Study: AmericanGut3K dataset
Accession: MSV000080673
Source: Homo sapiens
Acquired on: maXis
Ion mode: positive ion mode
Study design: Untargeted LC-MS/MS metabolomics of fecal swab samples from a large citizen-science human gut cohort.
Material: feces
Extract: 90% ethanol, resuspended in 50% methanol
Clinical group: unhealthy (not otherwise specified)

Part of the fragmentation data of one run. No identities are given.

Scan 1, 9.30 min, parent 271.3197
271.3237 [999]
191.1670 [285]
256.2600 [268]

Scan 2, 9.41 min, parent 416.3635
416.3649 [999]
151.0750 [954]
191.1039 [348]
150.0681 [292]
152.0804 [153]
205.1225 [131]
164.0827 [73]
123.0779 [69]
178.0948 [53]
192.1093 [51]
165.0904 [50]
119.0856 [46]
136.1203 [37]
219.1391 [37]
187.1185 [34]
149.0947 [32]
345.3142 [31]
414.3472 [31]

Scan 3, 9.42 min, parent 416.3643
416.3645 [999]
151.0756 [773]
191.1044 [155]
150.0653 [148]
177.0906 [72]
152.0797 [63]
205.1181 [55]
165.0889 [41]
173.0991 [37]
164.0799 [35]
123.0792 [30]
414.3782 [28]
176.1209 [20]
192.1122 [19]
373.3095 [18]
135.0813 [17]
189.1249 [17]
176.0854 [17]

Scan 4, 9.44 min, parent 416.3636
416.3647 [999]
151.0755 [712]
191.1078 [252]
177.0931 [94]
150.0679 [90]
414.3046 [82]
152.0810 [73]
119.0876 [59]
192.1082 [40]
414.3851 [36]
135.0826 [34]
151.0496 [33]
165.0851 [32]
131.0867 [28]
205.1190 [26]
226.1477 [26]
179.0974 [23]
97.1001 [22]

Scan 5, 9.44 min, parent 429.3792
165.0909 [999]
427.2969 [395]
177.0884 [216]
205.1206 [165]
163.1127 [159]
175.1081 [119]
427.4052 [95]
135.0802 [88]
149.0959 [88]
219.1348 [84]
192.1032 [82]
204.1123 [79]
173.0887 [75]
191.1054 [75]
214.1582 [75]
215.1367 [75]
147.1187 [73]
85.0996 [71]

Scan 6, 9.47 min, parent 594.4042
594.4013 [999]
339.2925 [203]
313.2733 [183]
577.5114 [172]
227.2015 [136]
183.1723 [130]
310.3090 [112]
255.2268 [110]
156.1489 [99]
133.1051 [94]
178.7870 [89]
315.2516 [86]
577.4473 [86]
83.0851 [78]
447.2753 [78]
416.2764 [76]
239.1849 [73]
283.2636 [73]

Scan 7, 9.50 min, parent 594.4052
594.4053 [999]
310.3078 [294]
283.2607 [171]
313.2739 [165]
592.4252 [162]
591.4352 [138]
228.2059 [121]
327.1948 [107]
205.1105 [105]
114.0733 [94]
547.3627 [85]
355.3328 [83]
281.2431 [77]
233.1687 [74]
339.2769 [74]
101.0675 [66]
592.4877 [66]
135.1127 [63]

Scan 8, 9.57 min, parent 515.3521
515.3561 [999]
513.5128 [154]
283.2565 [110]
512.3962 [84]
89.0574 [78]
327.2201 [78]
133.0774 [76]
176.9645 [68]
183.1683 [65]
197.1182 [65]
197.1452 [65]
478.4612 [63]
512.4845 [63]
161.1296 [60]
256.2117 [58]
346.2814 [50]
513.4225 [44]

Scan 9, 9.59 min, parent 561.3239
559.3810 [999]
561.3256 [830]
516.5036 [118]
515.3482 [115]
515.3143 [107]
367.8384 [87]
210.1153 [82]
300.0177 [82]
87.0440 [76]
124.0384 [73]
331.1377 [73]
399.2352 [73]
541.3835 [73]
300.1151 [70]
411.2774 [70]
516.3731 [70]
403.2683 [68]
516.3290 [68]

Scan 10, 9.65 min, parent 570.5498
284.2940 [999]
534.5201 [624]
552.5439 [608]
568.4592 [401]
553.5298 [346]
535.5282 [336]
285.2935 [252]
266.2860 [247]
122.1137 [213]
554.5413 [188]
567.4658 [183]
533.0193 [158]
437.2048 [153]
268.2958 [143]
282.2908 [143]
206.1012 [134]
287.2994 [134]
157.1204 [124]

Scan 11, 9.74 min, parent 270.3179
270.3156 [999]
85.1003 [114]
151.0927 [55]

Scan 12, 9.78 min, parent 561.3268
559.3833 [999]
561.3254 [909]
310.3087 [115]
124.0834 [93]
516.3202 [58]
185.2119 [55]
559.2576 [53]
550.8217 [48]
556.4850 [46]
309.3211 [40]
494.1413 [38]
559.1607 [38]
559.5408 [38]
413.2631 [37]
557.9827 [37]
558.4042 [37]
281.2311 [32]
457.2868 [32]

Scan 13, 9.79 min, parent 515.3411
512.5027 [999]
512.4676 [757]
380.3515 [644]
470.7729 [612]
513.4237 [612]
126.1329 [355]
513.3784 [338]
323.2743 [322]
213.1098 [290]
471.3249 [290]
513.3297 [290]

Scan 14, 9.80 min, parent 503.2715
457.2784 [999]
501.3824 [829]
241.0838 [490]
274.2545 [490]
97.0979 [471]
474.0241 [471]
501.2104 [471]
501.4375 [453]
241.2673 [434]
307.2534 [434]
87.0375 [415]
399.2246 [415]
166.8770 [396]
458.2836 [396]
228.1423 [377]
456.3629 [339]
414.7506 [321]
437.1916 [302]

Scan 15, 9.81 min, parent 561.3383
561.3337 [999]
559.3762 [747]
559.5237 [138]
515.3236 [135]
81.0592 [108]
310.3130 [108]
515.3719 [102]
372.2018 [93]
124.0862 [90]
117.0935 [87]
401.2168 [84]
256.2454 [78]
341.6858 [78]
515.9959 [72]
305.2567 [66]
116.9926 [63]
506.4683 [63]
515.6017 [63]

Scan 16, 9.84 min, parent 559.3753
559.3832 [999]
557.4136 [92]
479.3529 [87]
457.2784 [82]
124.0858 [77]
441.8095 [71]
417.0175 [69]
513.3925 [66]
168.0747 [58]
230.2207 [58]
515.3224 [55]
556.4681 [50]
542.0130 [48]

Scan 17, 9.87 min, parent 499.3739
499.3747 [999]
133.0228 [254]
457.2802 [148]
283.1557 [92]
411.3214 [58]
496.5647 [50]
457.3410 [48]
497.4044 [45]
481.3827 [42]

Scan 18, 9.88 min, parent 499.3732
499.3745 [999]
133.0223 [287]
87.0438 [265]
145.0954 [139]
279.1696 [130]
88.0467 [83]
343.1820 [74]
462.3691 [74]
134.0253 [71]
469.4195 [71]
496.5529 [68]
497.3116 [62]
411.2930 [59]
411.3281 [55]
475.3960 [55]
228.1940 [52]

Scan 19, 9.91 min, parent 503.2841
503.2836 [999]
501.3666 [199]
500.3912 [190]
501.3358 [149]
457.2744 [144]
401.2648 [111]
400.3900 [91]
87.0431 [85]
119.0076 [76]
133.0202 [76]
501.4688 [76]
100.0767 [73]
131.0636 [73]
431.3608 [73]
399.2349 [70]
415.2310 [70]
498.9636 [67]
145.1021 [62]

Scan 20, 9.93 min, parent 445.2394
445.2379 [999]
443.2978 [233]
443.3350 [183]
163.1207 [111]
216.1151 [74]
399.2186 [63]
443.1093 [55]
139.0725 [52]
194.0867 [52]
443.2027 [52]
122.1057 [50]
141.0820 [50]
175.1094 [50]
401.2391 [44]
400.3743 [37]
439.1646 [37]
424.9772 [35]

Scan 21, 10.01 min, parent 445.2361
445.2366 [999]
399.2374 [345]
443.3031 [193]
359.2911 [61]
442.3566 [61]
443.4405 [61]
90.9744 [59]
165.0860 [59]
181.1588 [59]
189.0881 [56]
203.1813 [56]
353.2301 [50]
443.0573 [50]
205.1921 [48]
401.2504 [43]
296.1858 [41]
174.1392 [35]
305.1127 [35]

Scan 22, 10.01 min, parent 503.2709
501.3751 [999]
457.2773 [899]
359.1810 [719]
247.0619 [639]
161.0189 [559]
311.3022 [559]
383.1960 [440]
482.4485 [400]
437.1925 [320]

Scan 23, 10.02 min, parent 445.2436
445.2411 [999]
443.2988 [267]
225.1057 [109]
443.1418 [109]
242.1953 [107]
341.1953 [104]
284.1518 [101]
117.0699 [87]
272.1015 [79]
399.2108 [51]
428.3580 [51]

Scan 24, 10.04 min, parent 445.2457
445.2396 [999]
443.2945 [139]
443.3322 [102]
139.0701 [99]
443.2198 [89]
206.1244 [76]
240.1586 [73]
283.1541 [66]
83.0873 [63]
153.0221 [63]
289.2844 [63]
283.2591 [53]

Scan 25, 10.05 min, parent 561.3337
559.3825 [999]
516.3240 [148]
559.5219 [135]
517.3385 [102]
268.2727 [94]
469.3338 [92]
408.4879 [89]
449.4854 [82]
515.3240 [82]
558.2757 [82]
558.7985 [74]
124.0871 [71]
445.2428 [71]
558.4330 [69]
423.2300 [51]
282.2789 [48]
559.8096 [48]
415.2188 [43]

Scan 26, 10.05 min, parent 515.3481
515.3521 [999]
513.3734 [178]
512.9859 [140]
469.3245 [134]
493.9761 [112]
283.2653 [90]
460.2760 [88]
256.2689 [82]
512.3760 [79]
174.0802 [77]
355.2078 [71]
145.1003 [63]
345.8182 [60]
361.0726 [60]
303.2302 [57]
345.1558 [57]
470.3073 [55]
448.3051 [52]

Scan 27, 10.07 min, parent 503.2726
460.4603 [999]
347.1092 [945]
334.9851 [864]
457.2788 [837]
501.3343 [783]
338.2338 [648]
399.1768 [567]
501.2995 [540]
199.0880 [459]
459.2868 [459]

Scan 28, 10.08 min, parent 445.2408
445.2398 [999]
443.3107 [166]
399.2404 [150]
106.9558 [88]
97.1008 [86]
341.1922 [83]
400.2343 [73]
191.1040 [67]
399.0290 [57]
353.2625 [54]
443.2789 [49]
219.1374 [47]
366.7935 [44]
177.1305 [42]

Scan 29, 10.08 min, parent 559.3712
559.3768 [999]
515.3296 [147]
162.1018 [98]
245.2036 [89]
328.6783 [89]
97.1003 [79]
556.4775 [76]
542.3493 [70]
556.3772 [70]
557.4294 [67]
365.3301 [64]
169.8026 [61]
459.4191 [58]
556.2950 [58]
557.3820 [58]
227.1998 [55]

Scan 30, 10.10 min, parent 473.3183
471.3305 [999]
471.2850 [78]
339.2170 [62]
459.7278 [62]
91.0366 [54]
435.3539 [39]

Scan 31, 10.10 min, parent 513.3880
513.3870 [999]
510.3973 [200]
511.4182 [200]
124.1100 [141]
215.0664 [136]
148.0078 [132]
510.4615 [127]
148.0320 [123]
208.1680 [118]
381.3117 [118]
466.3704 [118]
150.0623 [114]
467.4328 [114]
127.1412 [109]
406.3622 [104]
209.1529 [100]
448.1623 [100]
165.0509 [95]

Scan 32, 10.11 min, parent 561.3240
559.3835 [999]
561.3268 [845]
559.5186 [297]
469.3242 [90]
315.2570 [86]
515.3152 [81]
300.3000 [75]
354.8441 [73]
559.7856 [73]
516.3346 [68]
310.3196 [56]
282.2170 [53]
385.2705 [53]
447.2436 [53]
441.2565 [49]
270.3207 [47]
495.2612 [47]
352.3317 [43]

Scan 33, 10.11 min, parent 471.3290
471.3304 [999]
468.4777 [122]
123.0937 [92]
155.0478 [68]
468.4496 [68]
461.7714 [62]
427.2795 [54]
427.3134 [54]

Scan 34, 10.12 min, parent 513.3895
513.3875 [999]
147.0369 [193]
283.2708 [95]
256.2588 [83]
100.0832 [69]
259.2386 [65]
133.0953 [59]
427.2649 [49]
510.2491 [49]
471.3242 [47]
511.3627 [47]
109.1007 [45]
342.3083 [45]
393.2150 [45]
511.2630 [41]
441.3766 [39]
210.0376 [37]
448.4258 [37]

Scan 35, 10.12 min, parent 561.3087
559.3807 [999]
559.5169 [107]
457.2867 [61]
559.3028 [61]
185.1226 [56]
241.9067 [56]
189.0503 [49]
559.2609 [49]
245.1271 [48]
515.3214 [48]
237.1028 [46]
310.3078 [46]
341.1797 [41]
558.4090 [37]
183.0646 [36]
274.3001 [36]
460.2738 [36]
479.3390 [34]

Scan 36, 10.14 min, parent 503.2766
503.2831 [999]
457.2828 [139]
501.3322 [103]
501.3653 [101]
160.0841 [76]
442.4110 [71]
447.2713 [71]
89.0524 [60]
500.5122 [60]
437.1733 [54]
400.2414 [52]
499.9497 [46]

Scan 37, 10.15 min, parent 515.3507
513.3898 [999]
515.3448 [871]
133.0240 [150]
355.8954 [147]
147.0394 [128]
513.4515 [98]
255.2325 [79]
425.3134 [70]
189.1276 [64]
438.3391 [61]
236.0647 [55]
401.2715 [55]
513.6514 [52]
469.3054 [49]
512.4247 [49]

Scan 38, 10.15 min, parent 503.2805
503.2842 [999]
457.2736 [169]
174.9982 [108]
227.0868 [77]
202.1223 [71]
500.4436 [65]
416.3913 [61]
458.2962 [58]
501.3440 [58]
195.1191 [55]

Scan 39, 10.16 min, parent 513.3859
513.3878 [999]
133.0242 [211]
469.3189 [163]
511.4234 [135]
133.0834 [106]
327.2019 [106]
89.0609 [102]
229.2146 [86]
385.2092 [77]
146.1207 [67]
425.3285 [67]
257.2539 [61]
510.4430 [54]
472.2157 [51]

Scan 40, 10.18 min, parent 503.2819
503.2853 [999]
457.2784 [144]
458.2796 [123]
363.2625 [96]
369.3562 [86]
467.2003 [68]
501.3789 [68]
501.3090 [65]
353.0604 [58]
473.1839 [58]
399.2206 [55]

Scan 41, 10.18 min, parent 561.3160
559.3791 [999]
559.5208 [113]
515.3262 [87]
373.2395 [83]
492.7927 [83]
516.3271 [66]
559.2386 [66]
310.3071 [57]
473.2740 [50]
399.2400 [45]
527.4659 [45]
559.0761 [45]

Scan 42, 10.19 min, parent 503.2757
457.2812 [999]
501.4059 [708]
501.3370 [690]
216.1342 [654]
458.2574 [400]
440.9726 [382]
399.2282 [363]
485.3502 [327]
381.2885 [309]

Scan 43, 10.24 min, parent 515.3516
515.3540 [999]
513.3704 [160]
283.2564 [101]
471.3526 [72]
469.3255 [70]
133.0255 [68]
512.3687 [66]
133.1044 [55]
469.2953 [50]
104.9928 [46]
213.1166 [46]
411.2731 [46]
470.3061 [42]
411.3260 [39]

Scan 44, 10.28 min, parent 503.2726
457.2777 [999]
458.2843 [758]
445.3091 [620]
242.1654 [516]
299.1497 [516]
357.2520 [516]
432.9695 [448]
268.2638 [379]
277.2561 [293]
411.2660 [276]

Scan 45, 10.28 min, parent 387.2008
387.1968 [999]
385.2812 [160]
385.2456 [154]
339.3555 [109]
341.1886 [84]
183.1175 [65]
371.2217 [59]
385.4238 [45]

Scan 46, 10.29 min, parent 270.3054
254.1149 [999]
85.1009 [904]

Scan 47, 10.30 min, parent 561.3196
561.3199 [999]
559.3776 [800]
559.5197 [174]
515.3196 [91]
469.3162 [82]
282.2850 [78]
457.2656 [76]
255.9289 [70]
498.0057 [65]
515.4881 [63]
544.5206 [56]
559.2991 [50]
297.0909 [48]
119.0899 [44]
391.2051 [44]
554.8106 [39]
541.3936 [37]
558.1465 [37]

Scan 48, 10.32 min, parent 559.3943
515.3107 [999]
556.3810 [651]
411.2877 [620]
513.3729 [500]
415.2376 [454]
516.3565 [439]
87.0430 [394]
501.3632 [363]
557.3672 [363]
229.2039 [333]
503.2787 [333]
516.5372 [303]
556.4834 [272]
488.9760 [257]
516.3149 [257]
135.1029 [242]
316.2865 [242]
519.0166 [242]

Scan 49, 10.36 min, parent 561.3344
561.3267 [999]
559.3824 [737]
559.5163 [314]
515.3079 [78]
555.0110 [54]
121.1055 [46]
124.0879 [41]
417.3719 [39]
558.2681 [36]
513.3611 [34]
558.3605 [34]
310.3071 [33]
253.0681 [31]
457.2726 [28]
557.0214 [26]

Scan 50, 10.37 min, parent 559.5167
559.5207 [999]
515.3304 [148]
87.0451 [101]
341.1898 [94]
88.0464 [76]
226.1169 [76]
502.9912 [70]
517.3246 [67]
406.0167 [58]
557.4474 [56]
356.7364 [54]
210.1489 [52]
557.3845 [52]
85.1027 [49]
168.0723 [49]
124.0865 [45]
389.3432 [45]
423.2692 [43]

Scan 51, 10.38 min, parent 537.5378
282.2823 [999]
537.5299 [604]
281.2952 [282]
299.2892 [176]
89.0622 [126]
213.1467 [103]
281.1102 [86]
427.3400 [86]
246.8080 [83]
365.2837 [80]
255.2328 [76]
256.2542 [73]
311.2899 [70]
161.1103 [66]
245.2159 [66]
310.3116 [63]
534.3315 [63]
535.4644 [56]

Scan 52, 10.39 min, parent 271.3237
271.3204 [999]
128.1512 [272]
106.0867 [206]
85.1002 [176]

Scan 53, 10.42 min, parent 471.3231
471.3269 [999]
227.0887 [81]
469.4056 [81]
468.4521 [74]
230.8768 [66]
386.9907 [64]
469.3153 [64]
227.2036 [56]
469.2626 [56]
372.2863 [48]
448.3997 [46]
268.1484 [43]

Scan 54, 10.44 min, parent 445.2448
445.2427 [999]
443.3017 [221]
443.3338 [214]
232.1398 [86]
443.4510 [66]
148.9818 [61]
341.1939 [59]
443.3940 [59]
400.2412 [55]
442.3609 [41]
442.8327 [36]

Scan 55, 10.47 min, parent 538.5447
282.2801 [999]
538.5405 [200]
281.2953 [184]
283.2817 [161]
299.3040 [125]
187.0561 [37]
327.3410 [35]
452.2747 [26]
537.0056 [26]
534.6074 [23]
254.2442 [22]
533.7789 [22]

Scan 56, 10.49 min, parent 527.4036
527.4053 [999]
133.0241 [426]
525.2922 [312]
525.3737 [126]
525.1937 [102]
524.6234 [95]
134.0227 [78]
284.1868 [78]
507.3489 [74]
524.8475 [69]
524.3406 [64]
524.5036 [64]
439.3463 [62]
283.1182 [57]
327.1970 [57]
151.0293 [55]
502.9709 [43]
524.3022 [40]

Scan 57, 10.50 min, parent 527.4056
527.4022 [999]
525.2912 [265]
133.0259 [102]
524.3241 [67]
439.3717 [47]
525.2322 [44]
457.0292 [43]
435.3547 [41]
525.4012 [41]
481.8030 [35]
485.3155 [35]
525.4712 [28]
183.0841 [24]

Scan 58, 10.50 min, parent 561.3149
559.5151 [999]
559.3811 [645]
515.3185 [113]
559.3243 [104]
457.2685 [86]
211.2103 [52]
350.2855 [52]
527.8074 [47]
173.1032 [43]
395.1939 [36]
299.3065 [33]
558.8839 [30]
516.2796 [29]
557.7374 [29]
558.4622 [28]
426.1890 [23]
446.9058 [23]

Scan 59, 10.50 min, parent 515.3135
513.3376 [999]
513.4009 [954]
427.2558 [843]
347.2147 [755]
482.2650 [577]
447.3020 [555]
497.1428 [533]
500.4803 [355]

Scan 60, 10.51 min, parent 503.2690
457.2782 [999]
501.3737 [803]
501.3217 [624]
275.1091 [393]
283.2646 [393]
255.1546 [375]
396.2863 [321]
501.4135 [285]
